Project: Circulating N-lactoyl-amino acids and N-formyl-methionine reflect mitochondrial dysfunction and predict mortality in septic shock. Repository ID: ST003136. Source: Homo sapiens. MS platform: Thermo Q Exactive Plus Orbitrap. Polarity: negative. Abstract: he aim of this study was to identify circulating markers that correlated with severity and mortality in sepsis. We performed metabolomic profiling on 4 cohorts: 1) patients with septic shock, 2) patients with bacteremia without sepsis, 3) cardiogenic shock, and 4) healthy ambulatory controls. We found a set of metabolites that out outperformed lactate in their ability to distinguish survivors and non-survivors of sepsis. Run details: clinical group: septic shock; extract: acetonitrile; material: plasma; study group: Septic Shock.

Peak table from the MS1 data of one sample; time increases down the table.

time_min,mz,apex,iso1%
4.15,202.068,5.1e5,-
4.15,89.019,5.0e5,-
4.15,118.031,4.9e5,-
4.15,205.078,4.0e5,-
4.15,413.010,3.7e5,-
4.15,364.129,3.2e5,-
4.15,337.057,3.1e5,-
4.15,233.060,2.3e5,-
4.15,361.102,2.2e5,-
4.15,217.080,2.1e5,-
4.15,559.297,1.7e5,-
4.15,259.013,1.7e5,-
4.15,323.081,1.6e5,-
4.15,144.045,1.2e5,-
4.15,576.091,1.2e5,-
4.15,218.064,1.2e5,-
4.15,118.041,8.1e4,-
4.17,471.245,8.6e5,19
4.17,193.992,3.5e5,-
4.17,89.017,3.4e5,-
4.17,262.987,3.1e5,-
4.17,304.013,3.0e5,-
4.17,235.039,1.5e5,-
4.17,146.061,1.2e5,-
4.17,195.030,1.2e5,-
4.17,270.110,1.1e5,-
4.17,126.905,8.6e4,-
4.19,131.071,1.1e6,-
4.19,427.218,8.7e5,21
4.19,312.073,7.9e5,-
4.19,288.986,3.5e5,-
4.19,279.087,2.9e5,-
4.19,313.057,2.5e5,-
4.19,291.996,2.1e5,-
4.19,141.056,2.0e5,-
4.19,342.111,1.8e5,-
4.19,303.018,1.4e5,-
4.19,202.072,1.3e5,-
4.19,132.027,1.0e5,-
4.19,155.035,7.1e4,-
4.19,275.091,6.4e4,-
4.19,220.971,6.4e4,-
4.21,154.062,7.1e5,-
4.21,285.146,5.4e5,-
4.21,270.008,3.4e5,-
4.21,261.079,2.2e5,-
4.21,264.090,1.5e5,-
4.21,177.034,1.5e5,-
4.21,235.045,1.0e5,-
4.21,250.073,9.2e4,-
4.21,156.013,6.5e4,-
4.21,353.161,6.2e4,-
4.21,291.000,5.1e4,-
4.23,287.058,1.3e6,-
4.23,280.071,1.3e6,-
4.23,290.068,8.6e5,-
4.23,116.072,7.1e5,-
4.23,129.019,6.3e5,-
4.23,220.976,5.5e5,-
4.23,190.072,4.9e5,-
4.23,282.068,4.2e5,17
4.23,99.009,3.7e5,-
4.23,173.057,3.7e5,-
4.23,127.040,3.1e5,-
4.23,174.017,3.1e5,-
4.23,159.077,2.4e5,-
4.23,221.006,2.3e5,-
4.23,289.072,2.3e5,-
4.23,293.014,2.2e5,-
4.23,167.013,1.8e5,-
4.23,97.030,1.8e5,-
4.23,116.972,1.6e5,-
4.23,309.100,1.5e5,-
4.23,270.975,1.5e5,-
4.23,261.088,1.4e5,-
4.23,94.925,1.4e5,-
4.23,223.098,1.4e5,-
4.23,354.083,1.3e5,-
4.23,397.099,1.2e5,-
4.23,135.895,7.7e4,-
4.23,167.046,6.6e4,-
4.23,241.145,5.9e4,-
4.23,113.055,5.6e4,-
4.25,186.077,9.1e5,-
4.25,212.091,3.5e5,-
4.25,254.103,3.1e5,-
4.25,251.129,2.6e5,-
4.25,359.098,2.1e5,-
4.25,235.072,1.8e5,-
4.25,151.061,1.8e5,-
4.25,215.104,1.6e5,-
4.25,553.229,1.6e5,-
4.25,228.064,1.5e5,-
4.25,161.082,1.3e5,-
4.25,242.080,1.2e5,-
4.25,134.865,9.5e4,-
4.25,156.030,9.0e4,-
4.25,100.004,8.9e4,-
4.25,178.051,8.8e4,-
4.25,249.078,8.6e4,-
